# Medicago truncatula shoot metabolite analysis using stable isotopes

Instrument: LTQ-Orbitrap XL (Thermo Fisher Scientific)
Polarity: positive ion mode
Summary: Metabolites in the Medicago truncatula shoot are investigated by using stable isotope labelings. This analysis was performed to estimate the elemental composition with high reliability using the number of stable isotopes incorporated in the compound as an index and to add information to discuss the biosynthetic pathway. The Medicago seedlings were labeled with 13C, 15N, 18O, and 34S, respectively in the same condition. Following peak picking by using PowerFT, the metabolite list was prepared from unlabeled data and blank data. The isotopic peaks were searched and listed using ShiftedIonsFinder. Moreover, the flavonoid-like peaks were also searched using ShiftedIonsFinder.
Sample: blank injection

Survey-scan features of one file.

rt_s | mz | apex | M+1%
3032 | 497.273 | 1.4e4 | -
3032 | 631.274 | 1.2e4 | -
3032 | 504.281 | 1.2e4 | -
3032 | 548.308 | 1.2e4 | -
3032 | 797.664 | 1.2e4 | -
3032 | 737.517 | 1.1e4 | -
3032 | 337.163 | 1.1e4 | -
3032 | 762.529 | 1.1e4 | -
3032 | 614.339 | 9.9e3 | -
3034 | 713.494 | 1.5e4 | -
3034 | 467.264 | 1.2e4 | -
3036 | 772.652 | 2.1e4 | -
3036 | 451.364 | 1.8e4 | -
3036 | 835.316 | 1.3e4 | -
3036 | 552.339 | 1.3e4 | -
3036 | 324.202 | 1.1e4 | -
3038 | 627.300 | 1.4e4 | -
3038 | 590.355 | 1.1e4 | -
3038 | 582.313 | 1.1e4 | -
3041 | 438.343 | 3.2e4 | -
3041 | 808.640 | 1.4e4 | -
3043 | 712.490 | 3.2e4 | -
3043 | 840.439 | 2.3e4 | -
3043 | 1455.045 | 2.1e4 | -
3043 | 427.213 | 1.3e4 | -
3043 | 798.565 | 1.1e4 | -
3045 | 845.394 | 3.7e4 | -
3045 | 407.337 | 2.4e4 | -
3045 | 688.492 | 2.2e4 | -
3045 | 806.634 | 1.5e4 | -
3045 | 599.305 | 1.3e4 | -
3045 | 495.257 | 1.2e4 | -
3045 | 509.237 | 1.1e4 | -
3045 | 455.190 | 1.1e4 | -
3045 | 569.479 | 9.4e3 | -
3047 | 550.323 | 2.0e4 | -
3047 | 520.313 | 1.5e4 | -
3047 | 355.173 | 1.2e4 | -
3049 | 807.637 | 1.6e4 | -
3049 | 743.486 | 1.5e4 | -
3051 | 188.644 | 1.4e4 | -
3051 | 741.446 | 1.4e4 | -
3053 | 423.275 | 3.1e4 | -
3053 | 699.488 | 2.6e4 | -
3053 | 407.280 | 2.0e4 | -
3053 | 445.224 | 1.6e4 | -
3053 | 809.644 | 1.5e4 | -
3053 | 345.152 | 1.4e4 | -
3053 | 113.060 | 1.3e4 | -
3053 | 715.475 | 1.3e4 | -
3053 | 538.287 | 1.2e4 | -
3053 | 188.644 | 1.2e4 | -
3053 | 464.359 | 9.8e3 | -
3055 | 726.510 | 3.5e4 | -
3055 | 410.239 | 2.9e4 | -
3055 | 319.285 | 2.3e4 | -
3055 | 394.317 | 2.3e4 | -
3055 | 522.292 | 2.3e4 | -
3055 | 628.501 | 1.8e4 | -
3055 | 399.255 | 1.8e4 | -
3055 | 440.301 | 1.7e4 | -
3055 | 146.981 | 1.6e4 | -
3055 | 1074.289 | 1.4e4 | 93
3055 | 663.321 | 1.4e4 | -
3055 | 525.232 | 1.2e4 | -
3055 | 596.329 | 1.2e4 | -
3055 | 297.243 | 1.1e4 | -
3057 | 341.267 | 3.9e4 | -
3057 | 904.622 | 2.1e4 | -
3057 | 619.295 | 1.7e4 | -
3057 | 490.302 | 1.5e4 | -
3057 | 564.339 | 1.4e4 | -
3057 | 374.218 | 1.4e4 | -
3057 | 680.481 | 1.0e4 | -
3060 | 429.262 | 3.0e4 | -
3060 | 703.557 | 2.1e4 | -
3062 | 584.474 | 1.7e4 | -
3062 | 548.308 | 1.2e4 | -
3064 | 857.337 | 2.1e4 | -
3064 | 432.260 | 1.9e4 | -
3064 | 188.610 | 1.3e4 | -
3064 | 1431.045 | 1.1e4 | -
3064 | 552.303 | 1.1e4 | -
3066 | 399.215 | 2.5e4 | -
3066 | 418.244 | 1.8e4 | -
3066 | 438.234 | 1.5e4 | -
3068 | 536.308 | 1.6e4 | -
3068 | 339.142 | 1.2e4 | -
3068 | 629.382 | 1.0e4 | -
3068 | 597.289 | 1.0e4 | -
3070 | 1072.863 | 1.3e4 | -
3070 | 309.131 | 1.3e4 | -
3070 | 665.336 | 1.3e4 | -
3070 | 582.313 | 1.1e4 | -
3070 | 640.355 | 1.1e4 | -
3070 | 687.358 | 1.1e4 | -
3072 | 713.476 | 1.3e4 | -
3072 | 515.284 | 1.3e4 | -
3072 | 685.527 | 1.2e4 | -
3072 | 606.350 | 1.1e4 | -
3075 | 324.202 | 1.1e4 | -
3075 | 395.205 | 9.5e3 | -
3075 | 596.329 | 9.3e3 | -
3077 | 419.179 | 3.2e4 | -
3077 | 569.258 | 1.5e4 | -
3077 | 703.352 | 1.5e4 | -
3077 | 564.339 | 1.4e4 | -
3077 | 608.365 | 1.1e4 | -
3077 | 762.530 | 1.1e4 | -
3079 | 344.316 | 1.9e4 | -
3079 | 414.233 | 1.4e4 | -
3079 | 538.287 | 1.4e4 | -
3079 | 772.550 | 1.2e4 | -
3079 | 599.305 | 1.2e4 | -
3081 | 512.308 | 1.6e4 | -
3081 | 376.319 | 1.5e4 | -
3081 | 284.295 | 1.3e4 | -
3081 | 460.224 | 1.1e4 | -
3083 | 423.275 | 3.0e4 | -
3083 | 1199.506 | 2.0e4 | -
3083 | 540.448 | 1.8e4 | -
3083 | 577.445 | 1.3e4 | -
3083 | 641.573 | 1.3e4 | -
3083 | 686.506 | 1.2e4 | -
3083 | 566.354 | 1.1e4 | -
3083 | 638.610 | 1.1e4 | -
3083 | 548.308 | 1.1e4 | -
3083 | 721.470 | 1.1e4 | -
3083 | 534.328 | 1.0e4 | -
3086 | 464.359 | 1.3e4 | -
3088 | 767.158 | 3.3e4 | 74
3088 | 355.117 | 2.0e4 | -
3088 | 721.490 | 1.4e4 | -
3088 | 577.284 | 1.2e4 | -
3088 | 734.543 | 1.1e4 | -
3090 | 454.266 | 3.1e4 | -
3090 | 279.160 | 2.2e4 | -
3090 | 526.287 | 2.1e4 | -
3090 | 727.512 | 1.8e4 | -
3090 | 462.271 | 1.7e4 | -
3090 | 341.251 | 1.3e4 | -
3092 | 482.261 | 2.6e4 | -
3092 | 407.280 | 1.7e4 | -
3094 | 736.514 | 2.6e4 | -
3096 | 448.255 | 2.5e4 | -
3096 | 596.393 | 2.3e4 | -
3096 | 263.237 | 2.2e4 | -
3096 | 434.239 | 2.1e4 | -
3096 | 433.330 | 2.0e4 | -
3096 | 318.192 | 1.5e4 | -
3096 | 454.281 | 1.5e4 | -
3096 | 668.519 | 1.4e4 | -
3096 | 567.279 | 1.4e4 | -
3096 | 624.360 | 1.4e4 | -
3096 | 399.163 | 1.2e4 | -
3099 | 835.316 | 2.6e4 | -
3099 | 540.303 | 2.2e4 | -
3099 | 660.543 | 1.9e4 | -
3099 | 348.202 | 1.9e4 | -
3099 | 478.266 | 1.8e4 | -
3099 | 398.239 | 1.8e4 | -
3099 | 830.361 | 1.8e4 | -
3099 | 364.197 | 1.6e4 | -
3099 | 390.213 | 1.6e4 | -
3099 | 472.276 | 1.2e4 | -
3099 | 404.265 | 1.1e4 | -
3099 | 174.128 | 9.2e3 | -
3101 | 450.271 | 2.7e4 | -
3101 | 506.297 | 2.3e4 | -
3101 | 760.514 | 2.1e4 | -
3101 | 464.286 | 1.4e4 | -
3101 | 642.480 | 1.3e4 | -
3101 | 556.298 | 1.3e4 | -
3101 | 598.344 | 1.3e4 | -
3101 | 602.352 | 1.2e4 | -
3101 | 730.570 | 1.2e4 | -
3101 | 582.313 | 1.1e4 | -
3101 | 564.303 | 1.1e4 | -
3101 | 542.318 | 1.0e4 | -
3103 | 466.266 | 3.6e4 | -
3103 | 408.224 | 3.4e4 | -
3103 | 422.239 | 2.2e4 | -
3103 | 464.250 | 2.2e4 | -
3103 | 470.261 | 2.2e4 | -
3103 | 580.334 | 2.1e4 | -
3103 | 566.318 | 2.0e4 | -
3103 | 480.281 | 1.8e4 | -
3103 | 355.173 | 1.7e4 | -
3103 | 1024.786 | 1.7e4 | -
3103 | 434.276 | 1.7e4 | -
3103 | 496.422 | 1.5e4 | -
3103 | 548.308 | 1.3e4 | -
3103 | 739.453 | 1.3e4 | -
3103 | 429.174 | 1.3e4 | -
3103 | 141.091 | 1.3e4 | -
3103 | 700.501 | 1.2e4 | -
3103 | 125.091 | 1.2e4 | -
3103 | 674.568 | 1.1e4 | -
3103 | 687.562 | 1.1e4 | -
3103 | 866.462 | 1.1e4 | -
3105 | 438.271 | 2.1e4 | -
3105 | 743.486 | 1.6e4 | -
3105 | 596.329 | 1.6e4 | -
3105 | 404.229 | 1.3e4 | -
3105 | 752.509 | 1.3e4 | -
3105 | 446.260 | 1.2e4 | -
3105 | 394.353 | 1.2e4 | -
3105 | 719.487 | 1.1e4 | -
3105 | 311.147 | 1.1e4 | -
3108 | 554.319 | 9.9e3 | -
3112 | 726.511 | 3.4e4 | -
3112 | 555.463 | 3.2e4 | -
3112 | 590.501 | 2.8e4 | -
3112 | 350.327 | 2.3e4 | -
3112 | 568.334 | 2.0e4 | -
3112 | 1041.813 | 1.7e4 | -
3112 | 496.276 | 1.6e4 | -
3112 | 598.454 | 1.6e4 | -
3112 | 552.339 | 1.5e4 | -
3112 | 646.527 | 1.3e4 | -
3112 | 450.234 | 1.2e4 | -
3112 | 703.353 | 1.0e4 | -
3114 | 355.282 | 2.5e4 | -
3114 | 426.234 | 2.4e4 | -
3114 | 686.542 | 1.6e4 | 66
3114 | 490.302 | 1.5e4 | -
3114 | 463.328 | 1.3e4 | -
3114 | 113.060 | 1.2e4 | -
3114 | 582.350 | 1.0e4 | -
3117 | 352.322 | 2.8e4 | -
3117 | 311.127 | 2.6e4 | -
3117 | 352.197 | 2.5e4 | -
3117 | 524.308 | 2.1e4 | -
3117 | 374.304 | 1.9e4 | -
3117 | 468.281 | 1.6e4 | -
3117 | 1073.310 | 1.3e4 | -
3117 | 737.517 | 1.3e4 | -
3117 | 658.527 | 1.1e4 | -
3117 | 416.198 | 1.1e4 | -
3119 | 366.374 | 3.8e4 | 30
3119 | 666.605 | 2.9e4 | -
3119 | 1040.810 | 2.5e4 | -
3119 | 484.276 | 1.6e4 | -
3119 | 657.560 | 1.4e4 | -
3119 | 508.313 | 1.4e4 | -
3119 | 962.664 | 1.4e4 | -
3119 | 691.573 | 1.4e4 | -
3119 | 597.489 | 1.3e4 | -
3119 | 378.249 | 1.1e4 | -
3119 | 343.267 | 1.1e4 | -
3119 | 444.229 | 1.1e4 | -
3119 | 488.271 | 9.3e3 | -
3121 | 601.349 | 3.4e4 | -
3121 | 675.579 | 2.6e4 | -
3121 | 1043.463 | 1.7e4 | -
3121 | 599.487 | 1.5e4 | -
3124 | 683.510 | 1.2e4 | -
3128 | 684.543 | 1.5e4 | -
3128 | 540.448 | 1.3e4 | -
3128 | 520.313 | 1.2e4 | -
3128 | 558.313 | 1.1e4 | -
3128 | 597.325 | 9.7e3 | -
3131 | 280.264 | 3.3e4 | -
3131 | 857.337 | 2.6e4 | -
3131 | 707.588 | 2.5e4 | -
3131 | 419.190 | 2.2e4 | -
3131 | 609.362 | 2.2e4 | -
3131 | 469.242 | 2.0e4 | -
3131 | 637.542 | 1.8e4 | -
3131 | 613.284 | 1.5e4 | -
3131 | 672.552 | 1.5e4 | -
3131 | 652.246 | 1.4e4 | -
3131 | 534.261 | 1.4e4 | -
3131 | 643.295 | 1.4e4 | -
3131 | 398.187 | 1.1e4 | -
3131 | 174.128 | 1.1e4 | -
3131 | 719.348 | 1.1e4 | -
3133 | 357.153 | 3.6e4 | -
3133 | 555.279 | 3.2e4 | -
3133 | 704.569 | 2.8e4 | -
3133 | 765.469 | 2.4e4 | -
3133 | 757.464 | 2.3e4 | -
3133 | 721.568 | 2.0e4 | -
3133 | 406.244 | 1.9e4 | -
3133 | 611.305 | 1.8e4 | -
3133 | 569.258 | 1.6e4 | -
3133 | 365.194 | 1.6e4 | -
3133 | 723.458 | 1.2e4 | -
3133 | 498.328 | 1.1e4 | -
3133 | 699.498 | 1.1e4 | -
3135 | 450.322 | 2.9e4 | -
3135 | 561.253 | 2.4e4 | -
3135 | 859.708 | 1.7e4 | -
3135 | 475.252 | 1.5e4 | -
3135 | 727.536 | 1.4e4 | -
3137 | 429.210 | 1.7e4 | -
3137 | 621.311 | 1.2e4 | -
3137 | 503.247 | 1.1e4 | -
3139 | 686.558 | 3.7e4 | -
3139 | 531.242 | 3.6e4 | -
3139 | 485.237 | 3.0e4 | -
3139 | 513.232 | 3.0e4 | -
3139 | 718.549 | 2.9e4 | -
3139 | 417.210 | 2.6e4 | -
3139 | 501.232 | 2.4e4 | -
3139 | 559.274 | 2.3e4 | -
3139 | 697.560 | 2.2e4 | -
3139 | 539.284 | 2.0e4 | -
3139 | 528.302 | 2.0e4 | -
3139 | 535.274 | 2.0e4 | -
3139 | 587.269 | 2.0e4 | -
3139 | 659.326 | 1.9e4 | -
3139 | 1045.765 | 1.9e4 | -
3139 | 485.200 | 1.8e4 | -
3139 | 619.295 | 1.8e4 | -
3139 | 399.163 | 1.7e4 | -
3139 | 661.342 | 1.6e4 | -
3139 | 509.237 | 1.5e4 | -
3139 | 685.527 | 1.5e4 | -
3139 | 687.357 | 1.4e4 | -
3139 | 395.205 | 1.4e4 | -
3139 | 399.255 | 1.4e4 | -
3139 | 544.298 | 1.3e4 | -
3139 | 625.506 | 1.2e4 | -
3139 | 575.268 | 1.2e4 | -
3139 | 523.289 | 1.2e4 | -
3142 | 401.179 | 4.0e4 | -
3142 | 529.263 | 3.9e4 | -
3142 | 665.498 | 3.8e4 | 35
3142 | 475.216 | 3.7e4 | -
3142 | 527.247 | 3.6e4 | -
3142 | 545.258 | 3.6e4 | -
3142 | 473.237 | 3.6e4 | -
3142 | 858.705 | 3.5e4 | -
3142 | 673.563 | 3.1e4 | 47
3142 | 517.206 | 3.1e4 | -
3142 | 469.205 | 3.1e4 | -
3142 | 571.274 | 3.1e4 | -
3142 | 453.210 | 3.0e4 | -
3142 | 369.153 | 3.0e4 | -
3142 | 591.300 | 2.9e4 | -
3142 | 353.158 | 2.7e4 | -
3142 | 601.284 | 2.3e4 | -
3142 | 705.493 | 2.3e4 | -
3142 | 427.231 | 2.3e4 | -
3142 | 200.312 | 2.2e4 | -
3142 | 467.226 | 2.1e4 | -
3142 | 645.311 | 2.0e4 | -
3142 | 575.305 | 2.0e4 | -
3142 | 569.479 | 2.0e4 | -
3142 | 423.200 | 1.9e4 | -
3142 | 381.244 | 1.9e4 | -
3142 | 553.263 | 1.8e4 | -
3142 | 431.244 | 1.8e4 | -
3142 | 567.279 | 1.8e4 | -
3142 | 583.274 | 1.8e4 | -
3142 | 411.163 | 1.8e4 | -
3142 | 665.337 | 1.6e4 | -
3142 | 491.247 | 1.6e4 | -
3142 | 703.353 | 1.6e4 | -
3142 | 574.293 | 1.5e4 | -
3142 | 641.316 | 1.5e4 | -
3142 | 591.424 | 1.4e4 | -
3142 | 379.173 | 1.3e4 | -
3142 | 657.311 | 1.3e4 | -
3142 | 677.337 | 1.3e4 | -
3142 | 351.215 | 1.2e4 | -
3142 | 713.553 | 1.2e4 | -
3142 | 337.163 | 1.1e4 | -
3142 | 555.242 | 1.1e4 | -
3142 | 517.387 | 1.1e4 | -
3142 | 625.349 | 1.1e4 | -
3144 | 595.456 | 3.8e4 | -
3144 | 1219.475 | 3.7e4 | 61
3144 | 431.190 | 3.6e4 | -
3144 | 643.589 | 3.3e4 | -
3144 | 381.189 | 3.1e4 | -
3144 | 667.516 | 3.1e4 | -
3144 | 511.252 | 3.1e4 | -
3144 | 477.232 | 3.0e4 | -
3144 | 742.473 | 2.9e4 | -
3144 | 1058.295 | 2.7e4 | -
3144 | 607.295 | 2.5e4 | -
3144 | 1023.783 | 2.4e4 | -
3144 | 439.195 | 2.4e4 | -
3144 | 483.221 | 2.3e4 | -
3144 | 587.305 | 2.2e4 | -
3144 | 371.168 | 2.2e4 | -
3144 | 383.205 | 2.2e4 | -
3144 | 499.216 | 2.1e4 | -
3144 | 651.521 | 2.1e4 | -
3144 | 557.258 | 2.0e4 | -
3144 | 599.305 | 1.7e4 | -
3144 | 643.331 | 1.7e4 | -
3144 | 495.258 | 1.7e4 | -
3144 | 429.174 | 1.6e4 | -
3144 | 1221.347 | 1.5e4 | -
3144 | 495.221 | 1.4e4 | -
3144 | 433.205 | 1.4e4 | -
3144 | 472.224 | 1.3e4 | -
